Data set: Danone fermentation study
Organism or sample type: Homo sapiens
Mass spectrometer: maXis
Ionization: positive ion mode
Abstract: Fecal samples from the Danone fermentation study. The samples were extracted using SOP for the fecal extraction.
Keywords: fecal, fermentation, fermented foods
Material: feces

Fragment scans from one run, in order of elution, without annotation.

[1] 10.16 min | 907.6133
87.0431|133; 157.1231|142; 337.0501|66; 337.1056|101; 363.9196|62; 475.2890|85; 607.4352|62; 863.5803|141; 884.6307|117; 885.1339|165; 885.6295|75; 903.1169|128; 903.6344|141; 904.1091|83; 904.6288|130; 905.1376|339; 905.6555|360; 907.6172|1000

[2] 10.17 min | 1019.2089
87.0435|77; 117.0905|53; 261.1706|45; 337.1036|40; 854.6122|36; 989.6760|34; 994.6804|52; 995.1997|51; 995.6092|37; 1015.2045|309; 1015.6041|35; 1015.7147|206; 1016.2317|302; 1016.7290|215; 1017.2458|130; 1017.5554|63; 1017.6893|1000; 1019.2039|922

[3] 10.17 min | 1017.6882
87.0453|188; 99.0750|61; 186.1269|108; 200.1199|62; 213.1122|51; 319.2195|70; 341.1940|54; 417.2466|61; 749.5491|54; 931.1434|52; 994.6616|110; 995.1191|64; 995.6989|113; 1013.7312|79; 1015.1862|141; 1015.3538|58; 1015.6990|311; 1017.6929|1000

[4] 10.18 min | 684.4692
87.0437|1000; 101.0976|345; 117.0896|504; 157.1289|382; 175.1336|309; 186.1237|695; 215.1413|727; 302.2080|350; 305.8610|304; 337.1107|604; 338.1079|323; 366.1306|446; 367.1415|336; 380.2433|450; 389.2459|332; 679.4537|409; 680.7125|386; 684.4733|536

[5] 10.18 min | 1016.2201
87.0455|697; 186.1252|288; 337.1057|361; 338.1049|163; 629.1248|173; 641.0018|163; 738.5167|187; 853.6245|187; 911.6177|183; 913.6436|173; 968.6516|173; 991.5443|197; 994.6799|173; 995.1714|245; 997.6691|202; 1012.7403|308; 1013.7260|562; 1016.2207|1000

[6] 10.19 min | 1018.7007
81.0323|21; 87.0450|67; 145.0891|20; 157.1189|25; 273.1881|23; 795.5441|21; 930.0822|23; 931.1268|22; 938.6245|20; 994.6632|21; 995.1741|73; 995.6686|52; 996.1741|27; 1015.2004|282; 1015.7012|206; 1016.2267|137; 1016.7309|236; 1018.7024|1000

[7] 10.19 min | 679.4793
81.0317|30; 87.0444|35; 200.1264|27; 203.1337|23; 233.1782|27; 337.1042|550; 338.1099|44; 339.1100|28; 365.1362|1000; 366.1398|193; 367.1405|39; 438.2836|23; 496.3189|21; 676.4556|25; 676.7830|41; 677.1282|56; 677.4091|190; 677.7933|23

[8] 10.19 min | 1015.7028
87.0437|1000; 203.1303|320; 244.1707|215; 291.2118|198; 342.7618|355; 605.4447|233; 621.4255|209; 744.1380|244; 931.1234|238; 966.1741|227; 994.6772|407; 995.1728|617; 995.6845|378; 1011.3992|204; 1012.7429|279; 1013.2184|558; 1013.6400|204; 1013.7460|768

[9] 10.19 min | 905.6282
235.1621|177; 312.1900|194; 735.4421|132; 863.5730|183; 873.0898|158; 879.5902|155; 884.6077|149; 885.1110|189; 901.2983|183; 901.5999|856; 902.1026|1000; 902.5409|146; 902.6025|490; 902.7291|146; 903.1051|406; 903.6103|451; 903.6620|318; 905.6245|276

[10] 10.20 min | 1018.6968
81.0300|30; 87.0449|86; 157.1026|30; 157.1281|26; 203.1272|47; 337.1064|37; 475.2825|28; 777.5118|25; 966.6643|26; 994.6810|44; 995.1920|54; 995.6876|28; 997.6564|23; 1015.1998|192; 1015.7076|236; 1016.2234|160; 1016.7311|183; 1018.6983|1000

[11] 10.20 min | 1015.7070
81.0320|104; 87.0441|297; 200.1179|95; 203.1293|158; 251.1297|102; 337.0988|125; 338.0348|93; 679.4595|145; 795.5446|171; 823.5278|102; 853.5801|106; 994.6664|262; 995.1737|236; 995.6786|186; 997.6884|102; 1012.7053|106; 1013.2293|234; 1015.7039|1000

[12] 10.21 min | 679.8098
81.0313|49; 87.0436|75; 117.0901|51; 233.1753|28; 337.1041|385; 338.1064|97; 365.1359|1000; 366.1403|220; 367.1427|30; 380.2417|25; 447.2932|30; 603.4003|24; 621.4248|29; 631.4062|41; 676.4532|44; 676.7872|42; 677.1146|50; 677.4050|162
